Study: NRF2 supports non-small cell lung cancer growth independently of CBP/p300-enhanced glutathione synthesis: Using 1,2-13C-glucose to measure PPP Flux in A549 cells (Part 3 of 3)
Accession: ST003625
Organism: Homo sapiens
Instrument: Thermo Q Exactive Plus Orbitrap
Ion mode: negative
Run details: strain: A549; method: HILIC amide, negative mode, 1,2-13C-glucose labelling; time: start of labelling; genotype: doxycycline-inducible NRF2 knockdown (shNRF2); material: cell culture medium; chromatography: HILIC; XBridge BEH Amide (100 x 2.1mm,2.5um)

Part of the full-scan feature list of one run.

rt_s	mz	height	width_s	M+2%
12	108.055	4.0e5	2	-
12	107.024	3.9e5	3	-
12	161.082	3.7e5	2	-
12	213.089	3.6e5	3	-
12	184.062	3.5e5	2	-
12	177.077	3.5e5	2	-
12	162.066	3.5e5	2	-
12	189.077	3.4e5	2	-
12	200.093	3.2e5	3	-
12	183.067	3.1e5	2	-
12	156.056	3.1e5	2	-
12	212.094	3.0e5	3	-
12	149.046	2.9e5	2	-
12	121.040	2.8e5	2	-
12	185.082	2.8e5	2	-
12	155.035	2.6e5	2	-
12	158.046	2.4e5	2	-
12	161.046	2.3e5	2	-
12	93.008	2.3e5	2	-
12	89.013	2.3e5	3	-
12	216.088	2.2e5	2	-
12	143.035	2.2e5	3	-
12	174.078	2.2e5	3	-
12	169.051	2.2e5	2	-
12	108.019	2.2e5	2	-
12	211.073	2.1e5	2	-
12	196.062	2.1e5	3	-
12	158.071	2.0e5	3	-
12	239.105	2.0e5	2	-
12	160.051	1.9e5	3	-
12	119.060	1.9e5	2	-
12	199.073	1.8e5	2	-
12	173.046	1.8e5	2	-
12	227.105	1.7e5	2	-
12	119.024	1.7e5	2	-
12	165.077	1.7e5	2	-
12	115.029	1.7e5	2	-
12	170.046	1.6e5	3	-
12	164.082	1.6e5	3	-
12	146.035	1.5e5	2	-
12	117.045	1.5e5	3	-
12	214.073	1.5e5	3	-
12	201.077	1.5e5	2	-
12	182.046	1.5e5	2	-
12	94.003	1.5e5	1	-
12	228.089	1.5e5	2	-
12	224.093	1.4e5	3	-
12	192.077	1.3e5	3	-
12	174.066	1.2e5	3	-
12	223.073	1.2e5	3	-
12	146.046	1.2e5	3	-
12	93.044	1.1e5	3	-
12	222.078	1.1e5	2	-
12	197.082	1.1e5	3	-
12	166.061	1.1e5	2	-
12	170.071	1.1e5	3	-
12	147.030	1.1e5	3	-
12	175.098	1.1e5	2	-
12	151.050	1.0e5	4	-
12	203.093	1.0e5	2	-
12	200.057	1.0e5	2	-
12	214.109	9.8e4	3	-
12	79.029	9.8e4	3	-
12	129.045	9.6e4	2	-
12	264.100	9.6e4	2	-
12	229.084	9.3e4	3	-
12	226.109	9.1e4	2	-
12	241.084	9.0e4	3	-
12	195.067	8.8e4	2	-
12	253.120	8.8e4	2	-
12	249.089	8.5e4	2	-
12	215.104	8.5e4	3	-
12	187.073	7.8e4	3	-
12	238.084	7.7e4	3	-
12	241.120	7.7e4	2	-
12	208.062	7.3e4	3	-
12	199.098	7.0e4	4	-
12	158.035	6.9e4	2	-
13	133.051	1.0e6	2	19
13	105.045	9.5e5	3	-
13	186.078	8.7e5	2	-
13	163.061	8.0e5	3	-
13	147.066	7.6e5	2	-
13	136.050	7.3e5	2	-
13	68.013	6.1e5	2	-
13	150.066	5.7e5	2	-
13	134.071	5.0e5	7	-
13	138.066	4.3e5	2	-
13	146.071	4.2e5	2	-
13	104.024	4.0e5	2	-
13	82.028	3.6e5	4	-
13	175.062	3.4e5	4	-
13	82.040	3.1e5	4	-
13	205.072	2.3e5	2	-
13	188.093	2.1e5	2	-
13	202.073	2.1e5	3	-
13	67.029	2.0e5	2	-
13	65.997	1.6e5	2	-
13	80.024	1.5e5	2	-
13	191.093	1.4e5	2	-
13	204.088	1.3e5	2	-
13	139.050	1.2e5	5	-
13	180.077	8.3e4	3	-
13	97.039	6.9e5	2	-
13	110.035	6.6e5	1	-
13	95.024	4.8e5	2	-
13	249.100	3.0e5	4	-
13	111.055	1.4e5	2	-
13	94.040	1.2e5	2	-
13	164.046	1.1e5	3	-
13	181.051	9.9e4	2	-
13	115.050	9.9e4	2	-
13	122.071	9.7e4	2	-
13	176.082	7.9e4	2	-
13	140.045	7.4e4	3	-
13	149.082	7.0e4	2	-
13	112.050	6.9e4	7	-
13	266.116	1.1e5	4	-
13	125.034	1.0e5	4	-
13	62.003	9.1e4	4	-
14	66.008	7.6e5	1	-
14	117.019	3.7e5	1	-
14	72.008	2.2e5	7	-
14	93.019	1.8e5	3	-
14	61.019	1.1e5	1	-
14	144.043	8.7e4	2	-
15	134.046	1.7e5	2	-
15	148.050	8.1e5	1	-
15	172.062	4.9e5	1	-
15	225.089	3.8e5	7	-
15	213.089	3.4e5	1	-
15	184.062	3.0e5	1	-
15	237.089	2.7e5	1	-
15	142.040	2.7e5	1	-
15	183.067	2.6e5	1	-
15	187.062	2.5e5	1	-
15	156.056	2.4e5	1	-
15	210.078	2.4e5	4	-
15	196.062	2.2e5	1	-
15	89.013	2.2e5	1	-
15	169.051	2.1e5	1	-
15	155.035	2.1e5	1	-
15	188.093	2.0e5	1	-
15	158.046	2.0e5	1	-
15	211.073	1.9e5	1	-
15	160.062	1.9e5	7	-
15	173.046	1.8e5	2	-
15	160.051	1.8e5	7	-
15	115.029	1.8e5	2	-
15	227.105	1.7e5	1	-
15	119.060	1.5e5	1	-
15	252.100	1.5e5	1	-
15	223.073	1.4e5	1	-
15	165.077	1.3e5	1	-
15	204.088	1.3e5	1	-
15	146.035	1.1e5	3	-
15	251.104	1.0e5	2	-
15	172.070	1.0e5	3	-
15	243.100	9.4e4	4	-
15	255.099	9.0e4	7	-
15	197.057	8.9e4	2	-
15	187.098	8.8e4	3	-
15	199.062	8.7e4	4	-
15	200.057	8.6e4	1	-
15	238.085	8.2e4	1	-
15	187.073	8.0e4	1	-
15	158.054	7.9e4	4	-
15	264.100	7.7e4	3	-
15	257.115	7.4e4	3	-
15	218.104	7.3e4	4	-
15	172.051	6.9e4	2	-
15	151.061	6.8e4	7	-
15	201.089	1.1e5	2	-
16	248.846	2.9e5	5	-
17	149.082	6.9e4	2	-
17	130.040	9.5e5	2	-
17	118.040	7.4e5	3	-
17	148.051	5.7e5	1	-
17	106.075	1.4e5	2	-
17	162.077	1.4e5	2	-
17	106.036	1.0e5	2	-
17	248.952	6.8e4	4	-
17	249.100	3.0e5	4	-
17	135.066	2.3e5	2	-
17	190.073	1.6e5	3	-
17	191.057	7.8e4	5	-
17	214.109	7.1e4	2	-
18	106.043	1.1e5	6	-
18	62.003	9.8e4	3	-
19	95.024	4.4e5	5	-
19	66.008	6.1e5	1	-
19	93.019	1.6e5	2	-
19	248.847	2.6e5	6	-
20	67.029	2.2e5	2	-
21	107.035	1.1e6	1	-
21	81.044	1.3e5	3	-
21	130.040	1.2e6	2	-
21	92.024	1.1e6	2	-
21	90.008	9.1e5	1	-
21	134.035	5.2e5	7	-
21	117.019	4.5e5	1	-
21	93.008	2.8e5	1	-
21	93.019	2.6e5	1	-
21	143.035	2.3e5	2	-
21	178.061	2.0e5	2	-
21	133.040	1.5e5	4	-
21	80.024	1.3e5	3	-
21	146.046	1.2e5	1	-
21	148.062	1.2e5	2	-
21	137.034	1.1e5	6	-
21	159.030	9.6e4	1	-
21	132.019	9.0e4	1	-
21	135.030	1.0e5	4	-
21	66.008	5.7e5	2	-
21	94.003	1.5e5	2	-
22	85.003	3.6e5	6	-
22	87.007	1.3e5	26	-
22	249.002	7.2e4	2	-
22	116.968	6.8e4	5	-
23	249.099	4.6e5	3	-
23	278.000	2.1e5	30	-
23	143.070	1.8e5	2	-
23	71.013	1.5e5	12	-
23	127.075	1.1e5	6	-
23	116.971	1.1e5	3	-
23	87.019	8.8e4	6	-
23	134.893	8.0e5	2	-
23	560.875	1.3e5	10	-
23	346.871	1.2e5	3	-
23	129.990	1.0e5	15	-
23	100.003	1.0e5	10	-
23	113.034	8.8e4	11	-
23	337.906	3.9e5	28	-
23	257.939	1.7e5	8	-
23	196.902	1.3e5	5	-
23	370.916	8.5e4	6	-
23	125.899	7.4e4	2	-
23	73.028	7.9e5	8	-
23	169.876	2.3e5	2	-
23	139.998	9.2e4	3	-
23	159.102	7.5e4	10	-
24	314.930	1.2e5	18	-
24	113.060	9.7e4	8	-
24	112.998	8.7e4	17	-
24	143.990	1.3e5	3	-
24	101.059	7.5e5	21	-
24	248.846	4.9e5	5	-
24	98.023	3.7e5	3	-
24	128.034	1.1e5	9	-
24	299.006	7.1e4	12	-
24	339.904	2.0e5	28	-
24	146.907	1.3e5	3	-
24	178.842	9.2e4	7	-
24	281.983	7.8e4	14	-
25	127.000	9.7e5	6	-
25	89.023	1.1e5	19	-
25	130.094	7.5e4	12	-
25	129.018	7.5e4	13	-
25	156.943	7.3e4	19	-
25	136.990	1.6e5	6	-
25	248.952	1.6e5	29	-
25	169.086	6.9e4	4	-
25	169.876	2.5e5	2	-
25	124.000	1.8e5	22	-
25	248.998	1.0e5	4	-
25	248.944	9.7e4	6	-
25	249.015	9.2e4	4	-
25	165.018	1.1e6	32	-
25	130.991	9.2e5	4	-
25	129.055	2.6e5	14	-
25	302.055	1.6e5	16	-
25	471.943	8.7e4	8	-
26	134.893	8.3e5	18	-
26	217.011	1.1e5	5	-
26	348.042	1.1e5	13	-
26	116.078	7.7e4	6	-
26	235.953	9.9e5	31	-
26	99.924	1.4e5	6	-
26	248.948	9.2e4	2	-
26	250.981	8.1e4	4	-
26	91.029	7.6e5	7	-
26	169.876	2.2e5	1	-
26	100.932	1.9e5	26	-
26	113.023	9.8e4	4	-
26	126.055	7.4e4	10	-
27	112.984	5.7e5	12	-
27	114.933	5.1e5	11	-
27	249.100	5.0e5	5	-
27	134.046	3.4e5	15	-
27	99.924	1.2e5	3	-
27	222.968	1.1e5	10	-
27	110.023	9.0e4	8	-
27	169.122	1.1e5	11	-
28	172.957	8.7e5	11	-
28	286.911	1.6e5	29	-
28	350.860	8.5e4	2	-
28	604.851	1.1e5	10	-
28	124.039	6.9e4	4	-
28	169.876	2.2e5	3	-
28	154.946	1.7e5	25	-
28	249.002	7.6e4	9	-
29	130.991	9.5e5	4	-
29	196.994	2.9e5	30	-
29	124.990	1.4e5	11	-
29	146.907	1.3e5	3	-
29	267.233	7.8e4	7	-
29	111.007	6.8e4	29	-
29	119.016	1.1e6	31	-
29	116.933	1.5e5	7	-
29	328.070	1.2e5	15	-
29	248.846	4.9e5	5	-
29	210.931	3.0e5	31	-
29	62.984	7.3e4	6	-
30	248.948	7.9e4	5	-
30	103.039	7.2e4	6	-
30	111.044	7.1e4	12	-
30	365.267	9.0e4	4	-
31	130.991	8.9e5	6	-
31	220.995	6.9e4	4	-
31	169.876	2.2e5	2	-
31	155.107	1.3e5	37	-
31	62.003	1.3e5	5	-
31	273.883	1.1e5	31	-
31	61.988	9.3e4	3	-
31	288.909	8.4e4	31	-
31	249.100	4.9e5	5	-
31	272.883	4.4e5	30	-
31	173.003	1.6e5	26	-
31	158.988	8.9e4	10	-
31	248.998	7.7e4	2	-
31	285.271	7.1e4	12	-
32	135.970	1.0e6	14	-
32	73.028	6.9e5	72	-
32	268.094	7.4e4	13	-
32	116.923	7.1e4	5	-
32	166.022	1.3e5	30	-
32	116.971	1.1e5	6	-
32	66.017	1.8e5	25	-
32	120.015	8.6e4	15	-
33	195.905	4.3e5	31	-
34	126.904	1.7e5	14	-
34	239.201	8.3e4	22	-
34	121.943	9.3e4	23	-
34	248.846	5.1e5	7	-
34	249.104	2.9e5	2	-
34	221.030	7.4e4	6	-
34	208.934	6.9e5	31	-
34	116.969	8.6e4	8	-
34	95.980	7.6e4	11	-
35	135.944	1.4e5	17	-
35	172.957	8.5e5	10	-
35	313.931	3.5e5	29	-
35	118.926	3.0e5	21	-
35	141.091	1.1e5	8	-
35	117.927	1.1e6	20	-
35	112.984	5.6e5	20	-
35	232.924	2.6e5	32	-
35	60.019	1.8e5	2	-
36	169.876	2.0e5	1	-
36	60.014	1.0e5	2	-
36	381.113	6.9e4	4	-
36	137.026	9.1e4	4	-
36	146.907	1.3e5	3	-
36	137.009	1.0e5	19	-
36	116.971	8.7e4	2	-
37	169.876	1.9e5	1	-
37	397.108	9.3e4	3	-
37	95.951	9.6e4	20	-
37	140.985	3.8e5	26	-
37	460.104	1.0e5	2	-
38	99.924	1.2e5	9	-
38	147.962	6.9e4	28	-
38	232.979	1.7e5	25	-
38	112.954	9.4e4	21	-
39	248.994	1.7e5	35	-
39	249.099	5.0e5	5	-
39	305.082	4.2e5	3	-
39	115.002	2.0e5	31	-
39	148.969	1.2e5	14	-
39	116.971	9.2e4	4	-
39	85.998	1.5e5	30	-
39	99.924	9.1e4	2	-
39	369.097	8.5e4	11	-
39	174.954	7.6e4	2	-
39	160.934	2.0e5	33	-
39	143.020	7.4e4	2	-
39	136.025	7.0e4	31	-
40	119.946	2.6e5	29	-
40	118.029	1.6e5	59	-
40	306.085	1.0e5	3	-
40	138.019	9.3e4	3	-
40	346.260	8.0e4	9	-
40	128.045	7.3e4	4	-
40	130.991	8.7e5	9	-
40	112.014	8.9e4	10	-
40	327.086	1.1e5	28	-
40	158.126	7.9e4	6	-
41	209.934	9.7e4	20	-
41	208.072	7.4e4	10	-
41	169.876	2.4e5	2	-
